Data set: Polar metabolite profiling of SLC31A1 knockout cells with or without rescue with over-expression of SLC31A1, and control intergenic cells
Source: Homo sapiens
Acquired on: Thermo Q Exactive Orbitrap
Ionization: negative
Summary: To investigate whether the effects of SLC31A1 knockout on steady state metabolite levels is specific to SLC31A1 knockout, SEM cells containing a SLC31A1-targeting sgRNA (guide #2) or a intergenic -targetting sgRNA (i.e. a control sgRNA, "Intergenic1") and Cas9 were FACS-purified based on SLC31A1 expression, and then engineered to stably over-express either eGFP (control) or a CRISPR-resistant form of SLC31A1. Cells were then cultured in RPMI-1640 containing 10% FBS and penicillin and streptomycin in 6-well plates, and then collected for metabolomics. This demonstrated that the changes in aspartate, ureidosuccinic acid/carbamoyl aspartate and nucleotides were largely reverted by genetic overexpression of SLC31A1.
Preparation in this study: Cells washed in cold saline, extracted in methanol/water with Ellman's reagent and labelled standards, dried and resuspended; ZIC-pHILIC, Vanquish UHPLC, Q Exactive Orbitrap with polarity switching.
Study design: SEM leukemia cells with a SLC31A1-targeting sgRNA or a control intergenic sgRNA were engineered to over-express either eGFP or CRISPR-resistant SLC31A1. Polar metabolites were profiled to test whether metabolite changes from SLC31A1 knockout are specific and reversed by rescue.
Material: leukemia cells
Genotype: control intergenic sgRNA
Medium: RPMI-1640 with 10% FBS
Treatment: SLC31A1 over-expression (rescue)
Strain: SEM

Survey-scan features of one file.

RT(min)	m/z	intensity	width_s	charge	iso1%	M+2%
17.90	171.960	9.2e5	29	-	-	-
17.90	683.440	8.4e5	6	-	-	-
17.90	845.723	5.4e5	17	-	-	-
17.90	454.352	4.8e5	13	2	90	-
17.90	211.953	4.6e5	30	-	-	-
17.90	400.833	3.8e5	7	-	-	-
17.90	482.873	3.5e5	13	-	-	-
17.93	696.771	5.0e5	5	-	-	-
17.93	295.405	4.9e5	22	-	-	-
17.93	898.705	4.8e5	13	-	-	-
17.93	100.002	4.6e5	27	-	-	-
17.93	191.950	3.8e5	29	-	-	-
17.95	456.940	8.0e5	10	-	-	-
17.95	257.982	5.5e5	5	-	-	-
17.96	772.745	7.4e5	21	-	-	-
17.96	294.890	4.0e5	22	-	-	-
17.96	102.990	3.8e5	33	-	-	-
17.96	527.831	3.0e5	8	-	-	-
17.96	687.279	2.8e5	5	-	-	-
17.96	245.958	2.6e5	5	-	-	-
17.96	163.015	2.6e5	8	-	-	-
17.98	124.001	1.0e6	5	-	-	-
17.98	124.972	4.7e5	37	-	-	-
17.98	268.939	3.5e5	10	-	-	-
17.98	185.976	3.1e5	24	-	-	-
17.98	231.943	2.9e5	4	-	-	-
18.01	799.727	7.0e5	10	-	-	-
18.01	905.690	3.4e5	6	-	-	-
18.01	141.982	2.8e5	10	-	-	-
18.01	346.914	2.6e5	5	-	-	-
18.03	232.925	1.1e6	31	-	-	-
18.04	726.749	1.1e6	10	-	-	-
18.04	640.781	1.1e6	10	1	18	12
18.04	693.762	9.3e5	9	1	29	-
18.04	746.745	7.6e5	10	-	-	-
18.04	219.969	5.4e5	21	-	-	-
18.04	832.713	4.1e5	10	-	-	-
18.04	130.087	3.3e5	8	-	-	-
18.06	567.802	7.7e5	7	-	-	-
18.06	840.700	2.4e6	8	-	-	-
18.06	673.766	1.3e6	7	1	13	-
18.06	946.664	1.0e6	10	-	-	-
18.06	620.784	8.8e5	7	1	19	-
18.06	779.731	7.4e5	8	-	-	-
18.06	852.709	6.0e5	6	-	-	-
18.06	461.838	5.9e5	8	-	-	-
18.06	563.802	3.3e5	8	-	-	-
18.06	554.812	2.9e5	8	-	-	-
18.06	188.930	2.8e5	13	-	-	-
18.06	185.971	2.6e5	10	-	-	-
18.08	409.357	4.1e5	8	2	81	-
18.08	356.375	3.4e5	8	-	-	-
18.09	375.869	2.8e6	8	1	13	-
18.09	342.883	1.5e6	8	1	8	-
18.09	734.736	1.4e6	10	-	-	-
18.09	668.764	1.0e6	8	1	10	12
18.09	124.001	6.5e5	8	-	-	-
18.09	162.968	5.4e5	13	-	-	-
18.09	774.728	5.2e5	8	-	-	-
18.09	648.768	4.9e5	5	1	19	-
18.09	708.756	4.8e5	10	-	-	-
18.09	228.944	4.4e5	6	-	-	-
18.09	681.753	4.3e5	7	1	57	-
18.09	754.731	4.2e5	6	-	-	-
18.09	880.692	4.2e5	10	-	-	-
18.09	469.824	3.7e5	7	-	-	-
18.11	496.827	5.4e5	11	-	-	-
18.11	500.825	4.4e5	10	-	-	-
18.11	564.798	3.3e5	8	-	-	-
18.11	636.758	2.9e5	7	1	34	-
18.12	363.860	1.5e6	6	1	23	-
18.12	856.674	1.0e6	8	-	-	-
18.12	383.856	9.5e5	5	-	-	-
18.12	684.738	5.5e5	7	-	-	-
18.12	962.637	4.3e5	8	-	-	-
18.12	656.754	3.5e5	5	1	42	22
18.12	575.789	3.3e5	6	-	-	-
18.12	689.740	2.8e5	6	-	-	-
18.14	578.773	2.0e6	8	1	8	19
18.14	644.745	1.9e6	6	1	12	15
18.14	424.829	1.2e6	6	1	23	-
18.14	750.709	9.1e5	8	-	-	-
18.14	872.647	4.5e5	6	-	-	-
18.14	391.843	4.4e5	7	-	-	-
18.14	477.811	4.0e5	5	-	-	-
18.14	724.731	3.2e5	8	-	-	-
18.14	978.610	2.6e5	6	-	-	-
18.17	538.781	3.4e6	8	1	6	17
18.17	328.888	7.5e5	11	-	-	-
18.17	371.847	6.3e5	7	-	-	-
18.17	766.683	4.5e5	8	-	-	-
18.17	700.712	4.2e5	10	-	-	-
18.17	888.620	3.7e5	8	-	-	-
18.17	716.686	3.4e5	8	-	-	-
18.17	379.834	3.3e5	8	-	-	-
18.17	206.929	3.0e5	11	-	-	-
18.17	218.926	2.9e5	11	-	-	-
18.19	432.921	1.6e6	3	1	14	15
18.19	594.747	1.4e6	7	1	5	22
18.19	660.720	1.1e6	8	1	12	20
